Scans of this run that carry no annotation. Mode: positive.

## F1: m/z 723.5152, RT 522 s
281.173 1
305.241 1
306.244 1
359.251 1
371.212 1
409.258 1
416.300 1
475.288 1
503.327 2
597.378 2
636.704 1
637.397 2
638.420 1
723.515 100

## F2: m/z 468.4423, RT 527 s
128.138 7
226.253 35
227.258 20
228.270 7
268.264 100
269.271 25
287.275 5
422.458 4
450.463 8
451.472 15

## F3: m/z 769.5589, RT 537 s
255.131 2
307.270 2
308.276 2
337.283 2
405.266 2
406.270 2
644.407 2
674.887 2
684.460 3
767.555 3
769.557 100

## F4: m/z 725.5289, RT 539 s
305.109 2
355.200 2
639.429 3
725.531 100

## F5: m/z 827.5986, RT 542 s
547.351 1
549.379 1
827.602 100

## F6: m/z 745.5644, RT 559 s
167.076 4
283.263 3
292.233 3
742.512 11
742.995 15
743.499 10
745.562 100

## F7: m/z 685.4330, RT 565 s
496.267 2
685.435 100

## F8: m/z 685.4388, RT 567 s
495.262 2
685.439 100

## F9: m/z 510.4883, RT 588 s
97.100 6
114.108 2
156.171 4
170.192 4
184.173 3
226.253 55
227.259 9
240.272 4
243.224 2
244.256 3
268.265 100
269.268 24
270.269 4
282.282 10
286.274 16
287.279 4
468.483 2

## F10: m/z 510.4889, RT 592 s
156.178 3
170.159 3
212.201 5
226.253 50
227.266 4
245.110 4
268.264 100
269.269 30
282.279 12
286.280 11
287.286 8
406.338 4
451.509 3
507.457 3

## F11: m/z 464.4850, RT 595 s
226.258 4
228.272 33
229.282 4
240.268 40
242.249 9
254.287 4
296.295 6
310.303 5
324.323 5
338.353 4
339.365 3
352.346 4
366.375 9
409.428 6
464.482 100

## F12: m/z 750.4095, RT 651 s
269.100 3
653.327 4
654.302 3
693.361 8
694.348 3
709.382 100
710.388 59
711.383 67
712.385 17
732.782 4
745.572 4
748.667 3

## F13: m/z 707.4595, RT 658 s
134.981 53
239.241 13
249.199 7
261.221 11
429.252 9
447.249 17
451.219 34
520.807 7
573.488 43
574.490 55
575.493 32
595.467 100
596.475 39
597.480 24
598.487 7
599.522 11
614.489 8
704.518 7

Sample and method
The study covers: Solanum lycopersicum, Capsicum annuum, Solanum umbelliferum
Mass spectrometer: micrOTOF-Q II
Material: fruit
Fruit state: dry
Extract: ethyl acetate:methanol:water 2:2:1
Dataset: 3D Nightshades MTQ
Accession: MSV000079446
